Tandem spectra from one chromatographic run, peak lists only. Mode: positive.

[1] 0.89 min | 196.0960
196.0954 / 1000
89.0622 / 456
149.1060 / 354
101.0581 / 291
107.0685 / 245
136.1157 / 215
179.0831 / 177
121.0282 / 169
136.0777 / 152
133.0604 / 148

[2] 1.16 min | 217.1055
217.1071 / 1000
121.0651 / 205
200.1228 / 137
201.0414 / 123
195.0512 / 116
131.0188 / 113
145.0752 / 113
172.0904 / 113
181.0888 / 113
212.0910 / 106

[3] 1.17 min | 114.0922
114.0930 / 1000
90.9497 / 116

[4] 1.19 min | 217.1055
217.1058 / 1000
121.0667 / 329
128.1107 / 178
127.0465 / 132
199.0213 / 117
88.9521 / 114
114.9799 / 114
215.0432 / 114
144.0781 / 111
172.0495 / 55

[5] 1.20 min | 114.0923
114.0904 / 1000
90.9499 / 150
97.0782 / 67

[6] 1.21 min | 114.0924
114.0930 / 1000
90.9497 / 401
108.9606 / 179
81.0158 / 151
99.0959 / 108
96.0513 / 105
90.9941 / 34

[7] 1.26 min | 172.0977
126.0930 / 1000
172.0954 / 594
99.0458 / 156
84.9576 / 141
150.0328 / 141
153.9996 / 138
159.9436 / 134
116.9212 / 120
127.0749 / 106
159.0107 / 106

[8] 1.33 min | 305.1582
305.1539 / 1000
145.0970 / 162
130.0661 / 156
287.1347 / 150
276.0444 / 135
204.0959 / 131
264.9014 / 128
184.9304 / 122
221.0072 / 119
303.1231 / 119

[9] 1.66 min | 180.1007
180.1029 / 1000
135.0477 / 300
136.0703 / 211
135.0917 / 189
178.1074 / 159
122.0709 / 123
151.0844 / 119
111.9664 / 110
91.0605 / 101
157.9762 / 97

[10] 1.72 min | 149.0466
84.0494 / 1000
149.0483 / 1000
114.0600 / 846
122.0204 / 795
104.0098 / 718

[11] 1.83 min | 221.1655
221.1645 / 1000
86.0979 / 537
204.1382 / 229
167.1456 / 117
136.0746 / 103
173.1073 / 83
188.0704 / 83
198.1313 / 71
202.0986 / 67
203.7970 / 67

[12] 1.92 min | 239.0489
216.0329 / 1000
193.0176 / 294
206.0755 / 114
192.9412 / 108
200.0985 / 99
204.9472 / 97
231.0905 / 91
130.9955 / 80
198.0280 / 80
128.9970 / 78

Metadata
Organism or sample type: Homo sapiens
Acquired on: maXis
Extract: 90% ethanol
Material: feces (swab extract)
Data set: AMG 500 09202016
MassIVE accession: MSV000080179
